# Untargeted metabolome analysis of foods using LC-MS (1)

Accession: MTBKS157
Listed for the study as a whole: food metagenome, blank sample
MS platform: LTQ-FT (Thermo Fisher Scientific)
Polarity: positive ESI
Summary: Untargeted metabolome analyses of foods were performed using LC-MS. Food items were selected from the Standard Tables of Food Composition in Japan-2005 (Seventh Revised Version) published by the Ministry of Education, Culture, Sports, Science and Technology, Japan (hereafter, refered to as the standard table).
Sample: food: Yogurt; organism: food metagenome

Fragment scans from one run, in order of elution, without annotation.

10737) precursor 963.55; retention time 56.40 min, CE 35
512.004[6] / 615.924[35] / 759.821[100] / 787.756[21] / 853.327[40] / 898.159[5] / 900.506[29] / 901.178[40] / 905.340[61] / 919.617[22] / 922.522[14] / 934.225[41] / 937.162[49]

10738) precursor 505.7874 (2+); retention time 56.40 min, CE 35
231.305[11] / 242.205[3] / 267.350[2] / 338.015[9] / 341.093[4] / 344.514[3] / 359.136[9] / 385.062[3] / 414.522[3] / 426.228[13] / 438.175[3] / 440.201[8] / 459.213[2] / 464.866[2] / 466.305[29] / 482.995[9] / 487.621[11] / 488.251[9] / 527.337[5] / 545.361[53] / 615.558[3] / 652.388[28] / 656.558[7] / 673.576[11] / 780.395[6] / 786.579[5] / 862.324[5] / 878.829[7] / 879.520[100] / 880.513[7]

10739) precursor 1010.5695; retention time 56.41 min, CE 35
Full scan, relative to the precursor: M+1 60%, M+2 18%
562.359[38] / 807.945[42] / 880.735[44] / 895.639[20] / 916.029[100] / 951.126[27] / 968.077[42] / 978.391[33] / 990.139[95] / 993.332[27] / 1000.875[28]

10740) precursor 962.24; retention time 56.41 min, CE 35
332.388[21] / 562.611[20] / 622.569[38] / 705.372[28] / 833.774[43] / 839.362[24] / 841.564[14] / 865.050[24] / 875.330[69] / 879.047[23] / 901.734[21] / 926.664[24] / 937.837[100] / 940.601[21] / 943.616[26]

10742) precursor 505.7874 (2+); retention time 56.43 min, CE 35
209.198[2] / 231.178[2] / 242.175[4] / 309.357[2] / 337.993[9] / 341.414[3] / 359.328[7] / 384.773[4] / 440.372[19] / 466.247[39] / 482.722[3] / 487.294[4] / 488.232[11] / 527.288[2] / 528.499[2] / 545.384[59] / 624.490[2] / 652.395[35] / 655.158[3] / 673.385[15] / 769.585[2] / 780.248[5] / 786.321[5] / 879.481[100]

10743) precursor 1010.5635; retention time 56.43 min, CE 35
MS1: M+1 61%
483.232[37] / 818.579[20] / 879.314[33] / 880.513[100] / 953.365[36] / 955.673[39] / 993.697[61]

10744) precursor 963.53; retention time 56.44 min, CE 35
441.707[3] / 567.393[2] / 574.386[3] / 624.509[10] / 625.134[4] / 632.804[30] / 651.867[4] / 668.365[9] / 722.998[4] / 731.133[23] / 742.313[11] / 755.872[8] / 840.460[18] / 843.666[7] / 859.874[9] / 864.484[3] / 895.290[21] / 895.931[2] / 898.843[37] / 899.667[6] / 900.818[40] / 902.272[3] / 905.430[7] / 906.687[2] / 919.470[45] / 920.190[6] / 927.480[2] / 930.452[3] / 931.972[11] / 933.900[100] / 935.646[11] / 937.430[3] / 941.375[9] / 945.710[16]

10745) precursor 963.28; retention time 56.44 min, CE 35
441.435[16] / 588.794[4] / 626.596[9] / 640.508[7] / 654.562[5] / 672.420[9] / 682.533[5] / 718.350[8] / 731.009[15] / 840.133[6] / 841.021[16] / 855.033[11] / 857.535[8] / 863.531[13] / 871.731[4] / 880.589[8] / 894.541[24] / 900.150[100] / 900.816[28] / 906.516[9] / 908.665[4] / 909.398[14] / 919.465[46] / 922.765[4] / 933.904[83] / 938.461[25] / 941.118[27]

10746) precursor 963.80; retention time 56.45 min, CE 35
512.156[4] / 513.570[14] / 594.544[11] / 711.584[13] / 742.344[13] / 829.869[30] / 864.964[11] / 875.842[5] / 886.726[23] / 898.884[15] / 919.736[73] / 934.152[100]

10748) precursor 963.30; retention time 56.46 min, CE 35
363.317[5] / 509.549[10] / 524.744[5] / 576.589[5] / 616.208[13] / 659.004[4] / 683.353[2] / 710.284[3] / 711.676[20] / 731.282[12] / 742.603[23] / 792.530[10] / 796.396[12] / 797.146[13] / 799.744[4] / 813.455[2] / 854.083[14] / 862.960[4] / 864.607[6] / 867.246[21] / 872.616[11] / 875.486[8] / 885.593[9] / 894.685[40] / 900.438[54] / 905.642[34] / 919.215[3] / 921.913[16] / 927.393[16] / 932.035[4] / 933.937[100] / 935.199[15] / 936.804[7] / 941.466[32] / 945.474[8]

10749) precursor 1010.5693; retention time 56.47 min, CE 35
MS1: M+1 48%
326.768[32] / 624.566[17] / 652.051[66] / 655.737[50] / 691.421[12] / 785.448[13] / 864.246[27] / 880.985[35] / 913.165[28] / 931.264[61] / 938.716[7] / 968.310[8] / 977.949[100] / 992.876[21] / 995.372[45] / 997.571[20]

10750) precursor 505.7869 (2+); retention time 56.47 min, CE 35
231.047[2] / 242.087[4] / 338.106[11] / 341.091[4] / 359.361[11] / 414.127[6] / 426.416[8] / 440.276[17] / 446.394[2] / 466.283[47] / 467.389[9] / 483.023[4] / 487.842[2] / 488.579[4] / 496.809[14] / 497.803[5] / 527.281[3] / 528.215[3] / 542.536[2] / 545.209[49] / 546.250[18] / 652.307[28] / 653.263[6] / 655.497[5] / 656.520[3] / 673.458[12] / 674.428[3] / 780.465[16] / 781.581[3] / 786.485[4] / 787.357[3] / 862.235[4] / 863.102[5] / 879.459[100] / 880.580[49]
